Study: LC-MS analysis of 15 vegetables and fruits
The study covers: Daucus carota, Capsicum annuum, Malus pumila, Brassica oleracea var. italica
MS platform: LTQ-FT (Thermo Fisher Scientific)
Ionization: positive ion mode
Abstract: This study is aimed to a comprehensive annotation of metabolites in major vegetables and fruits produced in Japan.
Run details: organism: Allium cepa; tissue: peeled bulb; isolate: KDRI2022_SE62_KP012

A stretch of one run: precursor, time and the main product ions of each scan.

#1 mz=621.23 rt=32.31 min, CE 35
276.11; 11
291.01; 100
295.88; 9
313.27; 10
357.49; 10
454.03; 24
457.40; 15
458.39; 22
459.26; 12
461.31; 9
474.08; 10
492.32; 66
501.26; 38
523.29; 32
533.86; 15
567.01; 24
574.00; 23
587.06; 39
589.07; 29
601.99; 9
602.99; 67
604.39; 13

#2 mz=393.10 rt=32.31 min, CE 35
149.02; 4
229.17; 10
245.19; 4
246.00; 2
263.16; 1
264.14; 2
287.03; 5
333.22; 6
347.16; 2
356.27; 2
357.28; 1
374.52; 13
375.12; 100
384.54; 2

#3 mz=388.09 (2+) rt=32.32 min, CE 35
129.98; 3
176.91; 5
180.04; 2
257.09; 3
272.05; 2
314.64; 12
323.60; 100
341.89; 2
350.64; 25
356.60; 4
370.06; 1
372.04; 2
379.37; 8
452.09; 6
517.13; 3
571.11; 1
646.11; 7
647.24; 1

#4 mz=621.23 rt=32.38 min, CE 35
214.17; 11
228.07; 8
291.21; 63
359.34; 13
381.02; 12
391.44; 11
441.37; 19
447.50; 20
454.29; 21
455.60; 9
458.27; 8
459.06; 27
472.38; 29
474.13; 20
492.18; 44
523.66; 34
557.08; 8
559.18; 24
577.37; 10
591.19; 9
602.14; 13
603.03; 100

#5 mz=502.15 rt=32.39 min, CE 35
143.88; 1
161.82; 6
178.93; 29
195.14; 1
231.10; 4
232.98; 4
290.18; 1
308.13; 100
372.92; 9
484.26; 6
495.59; 1

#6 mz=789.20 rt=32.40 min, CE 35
287.12; 8
302.94; 10
345.16; 6
426.90; 4
447.01; 14
465.11; 4
506.36; 4
521.49; 5
537.54; 5
554.91; 9
608.11; 4
609.18; 6
627.03; 100
691.41; 5
698.79; 9
700.87; 10
708.10; 25
723.92; 7
740.81; 19
742.35; 4
748.04; 4
757.31; 6

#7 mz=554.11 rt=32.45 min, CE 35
211.02; 1
322.06; 4
332.07; 3
407.09; 2
425.09; 100
426.08; 10
479.05; 11
480.07; 2
536.09; 1

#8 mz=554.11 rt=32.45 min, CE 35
323.07; 1
324.06; 5
334.06; 3
408.95; 4
425.21; 11
426.08; 19
427.07; 100
463.10; 1
480.07; 3
481.03; 14
538.13; 3

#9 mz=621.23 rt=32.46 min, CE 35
256.00; 17
291.06; 41
387.11; 17
412.80; 14
429.14; 20
439.24; 22
452.86; 18
454.21; 27
458.47; 13
471.02; 13
472.15; 53
484.49; 13
491.93; 42
499.79; 14
519.81; 13
534.15; 17
565.97; 15
586.11; 100
597.00; 35
602.84; 89
611.83; 45
612.52; 30

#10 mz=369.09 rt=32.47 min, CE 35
129.84; 3
207.11; 17
229.05; 11
230.18; 10
231.17; 5
248.89; 3
278.68; 11
298.47; 4
305.25; 3
311.31; 6
312.11; 12
320.85; 3
323.29; 4
327.22; 19
332.31; 6
333.11; 15
349.32; 18
350.16; 53
351.08; 100
352.13; 4
360.16; 3
363.45; 7

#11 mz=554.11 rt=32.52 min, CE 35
210.95; 1
322.08; 5
332.07; 3
407.07; 1
425.08; 100
426.02; 13
479.04; 11
480.03; 2
536.10; 1

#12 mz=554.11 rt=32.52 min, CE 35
322.19; 2
323.22; 3
324.06; 5
331.99; 1
333.13; 2
334.05; 4
408.11; 1
409.11; 2
425.09; 23
426.09; 56
427.06; 100
479.22; 2
480.25; 9
481.15; 11
537.10; 1
538.12; 2

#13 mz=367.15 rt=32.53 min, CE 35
229.07; 13
259.08; 1
271.01; 5
331.12; 12
349.11; 100

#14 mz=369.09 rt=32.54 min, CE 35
207.03; 10
225.07; 3
226.08; 3
229.12; 9
230.10; 9
231.14; 10
254.10; 2
272.05; 3
273.10; 7
278.99; 2
297.15; 2
311.95; 2
324.93; 5
327.30; 8
331.19; 3
332.07; 9
333.22; 13
349.14; 10
350.20; 75
351.13; 100
351.98; 3
360.69; 3

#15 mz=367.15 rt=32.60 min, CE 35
229.09; 14
259.09; 1
271.08; 4
331.10; 14
349.11; 100

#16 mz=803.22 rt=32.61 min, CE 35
317.17; 39
353.22; 3
400.59; 2
479.05; 57
483.03; 4
540.56; 2
543.30; 9
604.17; 6
641.05; 100
656.14; 9
670.43; 10
672.64; 4
673.37; 24
674.31; 3
712.28; 4
715.17; 7
721.80; 8
785.24; 10

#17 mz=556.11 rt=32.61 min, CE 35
322.05; 2
323.12; 3
324.12; 5
331.99; 1
333.04; 1
334.05; 3
409.05; 2
425.09; 19
426.07; 44
427.08; 100
479.21; 2
480.18; 8
481.07; 13
538.10; 2

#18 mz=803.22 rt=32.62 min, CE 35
317.22; 3
318.05; 8
360.25; 3
478.72; 10
480.22; 51
557.17; 22
570.09; 9
640.52; 4
642.26; 100
674.21; 8
684.39; 3
707.35; 4
713.26; 24
714.45; 22
718.19; 4
724.35; 16
739.87; 3
742.05; 8
756.25; 15
785.79; 14

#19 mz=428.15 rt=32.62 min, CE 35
234.99; 10
277.16; 7
294.86; 1
299.11; 13
346.09; 1
364.16; 100
410.04; 1

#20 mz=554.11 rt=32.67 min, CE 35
322.03; 6
331.98; 4
406.99; 2
425.05; 100
479.15; 12

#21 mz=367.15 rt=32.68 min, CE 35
229.06; 13
271.04; 4
331.18; 12
349.11; 100

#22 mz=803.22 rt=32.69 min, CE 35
285.20; 8
317.09; 42
383.06; 7
443.29; 7
461.05; 6
471.16; 7
478.97; 100
502.99; 11
511.30; 6
552.94; 11
605.96; 7
606.57; 4
622.09; 6
640.49; 31
641.10; 100
653.11; 4
670.35; 11
695.26; 4
749.38; 6
766.47; 6
773.51; 4
785.13; 12

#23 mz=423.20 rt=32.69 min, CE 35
274.06; 3
294.15; 1
339.19; 20
369.21; 6
387.08; 40
405.12; 100

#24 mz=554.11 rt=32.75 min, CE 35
322.00; 7
332.06; 5
407.10; 2
425.08; 100
479.04; 14
536.11; 1

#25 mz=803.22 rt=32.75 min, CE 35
285.48; 9
290.46; 5
316.98; 43
374.07; 5
461.18; 17
479.20; 100
504.33; 6
517.30; 11
543.16; 6
578.25; 10
581.09; 5
623.31; 6
641.00; 84
655.35; 11
674.40; 15
683.43; 7
712.30; 17
739.31; 18
770.44; 18
777.69; 41
781.35; 21
784.26; 10

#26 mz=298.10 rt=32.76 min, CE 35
96.82; 2
135.92; 100
144.94; 2
162.87; 6

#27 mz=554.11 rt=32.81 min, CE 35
322.08; 7
332.04; 5
407.09; 2
425.05; 100
479.02; 14
536.11; 1

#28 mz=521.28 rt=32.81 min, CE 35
198.09; 2
244.23; 2
261.02; 100
503.22; 1

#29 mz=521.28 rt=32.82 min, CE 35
197.90; 4
199.03; 4
243.32; 1
244.42; 3
245.25; 2
261.10; 100
262.14; 88
268.13; 1
393.24; 1
460.14; 2
497.94; 1
504.07; 2

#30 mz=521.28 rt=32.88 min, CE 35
197.99; 3
244.14; 4
261.13; 100
459.74; 1

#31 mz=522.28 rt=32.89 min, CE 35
198.15; 2
234.37; 1
243.99; 6
245.16; 2
255.01; 1
261.15; 59
262.19; 100
308.24; 2
409.30; 2
472.39; 3
479.90; 1
494.61; 3
512.95; 2

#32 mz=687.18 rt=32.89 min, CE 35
219.08; 2
251.06; 4
429.07; 62
483.06; 4
540.23; 10
558.08; 100
612.23; 4
669.14; 32

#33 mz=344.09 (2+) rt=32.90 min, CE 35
129.91; 75
162.00; 11
178.92; 12
211.03; 16
219.08; 15
228.01; 5
245.06; 8
251.00; 19
279.62; 100
306.56; 44
307.26; 9
308.20; 19
335.50; 49
336.14; 6
380.05; 28
429.04; 55
430.05; 4
438.02; 17
483.17; 8
558.08; 49
559.19; 7
612.17; 7

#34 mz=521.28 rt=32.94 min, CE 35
197.99; 2
244.02; 3
261.06; 100

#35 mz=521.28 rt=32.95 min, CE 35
244.37; 5
245.10; 5
261.07; 93
262.11; 100
342.20; 1
349.40; 2
504.38; 2

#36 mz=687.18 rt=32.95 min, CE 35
218.99; 2
251.04; 4
429.05; 67
483.18; 4
540.13; 11
558.05; 100
612.11; 3
669.23; 32

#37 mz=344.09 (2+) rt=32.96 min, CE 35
129.97; 63
131.02; 3
161.95; 11
178.98; 10
202.05; 4
210.99; 17
219.03; 17
228.25; 4
245.15; 7
251.04; 12
279.59; 100
306.63; 50
308.07; 14
335.57; 47
380.09; 27
429.09; 48
430.10; 4
438.07; 15
483.23; 4
558.10; 48
559.10; 5
612.10; 6

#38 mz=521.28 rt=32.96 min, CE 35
191.16; 2
198.08; 4
200.16; 5
233.39; 1
241.26; 1
243.14; 2
244.13; 4
245.01; 4
246.14; 6
261.07; 100
262.15; 91
263.17; 79
264.99; 9
319.36; 3
342.44; 4
361.46; 3
394.10; 6
419.66; 1
459.45; 4
488.01; 2
506.19; 6

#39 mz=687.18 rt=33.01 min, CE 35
219.06; 2
251.04; 4
429.09; 61
483.23; 5
540.21; 11
558.08; 100
612.23; 4
669.16; 31

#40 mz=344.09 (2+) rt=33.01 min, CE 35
129.97; 59
161.92; 7
179.01; 8
210.89; 19
219.09; 16
228.03; 5
245.05; 6
250.99; 12
279.60; 100
306.59; 48
308.03; 15
335.50; 43
336.15; 7
380.09; 22
429.12; 42
430.14; 4
438.07; 15
483.08; 5
540.19; 4
558.12; 44
559.11; 6
612.21; 4

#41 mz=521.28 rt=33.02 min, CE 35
244.10; 2
245.33; 3
246.29; 6
261.06; 100
262.09; 76
263.09; 90
265.26; 3
266.20; 2
295.37; 2
341.19; 4
343.43; 2
357.35; 2
358.15; 3
361.56; 2
394.07; 6
406.31; 2
416.20; 2
477.29; 3
487.15; 3
504.98; 2
505.77; 2
512.68; 2

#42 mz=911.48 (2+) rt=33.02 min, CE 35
504.27; 29
751.11; 100
812.17; 83
894.28; 30

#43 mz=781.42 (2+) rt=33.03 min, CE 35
373.21; 19
394.16; 17
504.10; 16
515.07; 8
520.23; 6
564.11; 30
583.93; 20
616.99; 6
641.25; 25
666.22; 26
717.18; 15
764.17; 12
765.24; 12
765.96; 9
768.77; 69
771.60; 97
773.14; 44
781.61; 10
803.49; 12
886.84; 40
887.53; 100
951.61; 26

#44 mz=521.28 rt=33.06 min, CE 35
198.09; 5
199.01; 2
243.12; 2
244.00; 8
244.98; 3
246.13; 2
247.98; 2
261.07; 95
262.13; 72
263.14; 100
283.41; 1
315.12; 1
323.36; 1
331.15; 1
361.25; 2
388.57; 1
394.20; 3
418.94; 1
447.85; 1
497.93; 2
505.37; 2
506.24; 3

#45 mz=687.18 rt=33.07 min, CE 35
219.15; 2
251.03; 3
429.13; 53
430.10; 20
483.15; 3
484.13; 2
540.09; 7
541.18; 5
558.08; 100
559.17; 44
612.12; 2
613.16; 1
669.16; 24
670.15; 14

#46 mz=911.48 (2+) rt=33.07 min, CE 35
447.19; 16
619.24; 28
731.12; 28
796.41; 60
809.51; 36
1029.29; 100
1133.71; 39

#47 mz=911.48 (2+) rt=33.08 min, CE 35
413.92; 68
489.18; 33
810.09; 100
911.70; 14

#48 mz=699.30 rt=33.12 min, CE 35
243.31; 2
244.15; 3
261.09; 100
406.35; 1

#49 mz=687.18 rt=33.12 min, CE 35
218.99; 1
251.03; 3
429.08; 53
430.08; 14
483.19; 4
540.17; 8
541.17; 2
558.08; 100
559.10; 26
612.15; 3
613.24; 1
669.18; 25
670.26; 9

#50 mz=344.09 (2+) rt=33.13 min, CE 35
129.89; 56
161.92; 8
179.11; 6
211.04; 13
219.12; 9
228.09; 4
245.10; 6
251.08; 9
279.70; 100
280.59; 4
306.69; 42
307.97; 12
335.69; 37
380.12; 20
429.08; 28
430.08; 5
438.01; 11
483.15; 5
558.06; 37
559.02; 8
560.13; 4
612.22; 3

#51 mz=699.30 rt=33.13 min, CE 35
243.98; 3
261.10; 100
262.14; 44
330.54; 2
372.51; 2
403.34; 4
469.33; 2
486.12; 1
538.42; 2
548.15; 5
549.15; 4
570.02; 6
625.32; 2
656.42; 2
687.21; 5

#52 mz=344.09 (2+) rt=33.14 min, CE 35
129.86; 67
130.92; 10
161.97; 11
178.94; 10
210.99; 12
218.99; 14
250.95; 11
279.85; 100
280.64; 41
306.90; 39
307.80; 34
335.89; 42
336.80; 10
380.03; 11
381.10; 11
429.14; 25
430.15; 19
431.09; 12
438.00; 9
558.08; 17
559.15; 27
560.13; 20

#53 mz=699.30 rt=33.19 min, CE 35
244.14; 5
261.08; 100
510.35; 1
682.25; 2

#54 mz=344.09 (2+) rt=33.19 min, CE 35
129.95; 66
161.99; 9
178.90; 10
211.01; 19
219.05; 15
228.05; 7
245.00; 12
250.99; 15
279.64; 100
280.57; 9
306.52; 38
307.20; 13
308.03; 17
335.55; 46
380.05; 19
429.03; 35
430.01; 7
438.12; 17
483.07; 5
558.09; 47
559.09; 9
612.14; 5

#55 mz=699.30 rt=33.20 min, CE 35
244.10; 4
261.15; 100
262.20; 23
369.28; 2
417.79; 2
424.17; 2
467.03; 1
543.28; 2
547.64; 1
554.95; 2
569.57; 2
570.64; 1
577.25; 1
589.42; 2
598.02; 6
612.77; 3
613.50; 2
666.76; 4
682.28; 1
687.80; 2
690.89; 1

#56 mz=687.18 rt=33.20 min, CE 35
219.01; 2
250.99; 2
429.06; 56
430.08; 33
483.03; 2
484.20; 3
540.08; 6
541.12; 5
558.10; 100
559.17; 65
598.26; 1
612.21; 2
613.25; 3
637.15; 2
669.18; 21
670.27; 22

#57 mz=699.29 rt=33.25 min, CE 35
198.06; 1
244.01; 4
261.16; 100
495.24; 1
545.33; 2
546.33; 5
612.39; 2
672.03; 2
681.08; 1
682.49; 3
683.63; 1
690.52; 3

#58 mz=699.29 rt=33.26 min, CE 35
243.98; 9
244.96; 3
261.02; 100
262.20; 30
300.11; 2
330.52; 2
360.15; 2
485.27; 2
500.92; 3
520.86; 3
530.03; 3
530.63; 2
537.42; 6
553.11; 4
555.00; 5
571.04; 4
656.80; 4
682.59; 12
683.38; 2
687.45; 2
690.54; 9
691.99; 3

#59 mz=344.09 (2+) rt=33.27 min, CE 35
129.94; 57
130.97; 4
161.96; 8
178.98; 9
210.84; 16
219.09; 13
245.02; 6
251.09; 11
279.64; 100
280.59; 5
306.68; 45
307.97; 16
335.62; 44
380.05; 21
381.14; 3
429.07; 34
430.04; 5
438.01; 11
483.12; 6
558.05; 46
559.10; 8
612.09; 4

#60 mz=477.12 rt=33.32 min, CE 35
247.25; 1
261.17; 2
315.13; 3
328.10; 2
328.99; 3
344.22; 3
348.05; 1
377.26; 2
386.38; 2
459.06; 100

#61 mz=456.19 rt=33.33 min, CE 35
199.06; 2
213.97; 3
214.97; 1
243.07; 1
258.99; 9
262.92; 1
276.94; 100
295.34; 1
326.00; 2
340.26; 4
367.38; 3
375.21; 4
375.96; 2
377.25; 2
393.47; 1
411.45; 1
412.10; 4
425.13; 2
438.44; 18
439.28; 3
442.35; 2
447.07; 2

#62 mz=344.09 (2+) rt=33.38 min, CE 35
129.93; 66
161.90; 7
179.00; 9
211.02; 15
219.04; 13
228.03; 6
245.04; 7
251.03; 14
279.62; 100
306.63; 51
308.16; 15
335.53; 34
336.22; 5
380.07; 20
429.04; 40
430.08; 5
438.03; 13
483.23; 6
540.26; 3
558.11; 49
559.12; 6
612.16; 5

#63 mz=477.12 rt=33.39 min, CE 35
262.14; 2
315.05; 4
377.27; 1
433.29; 1
459.16; 100
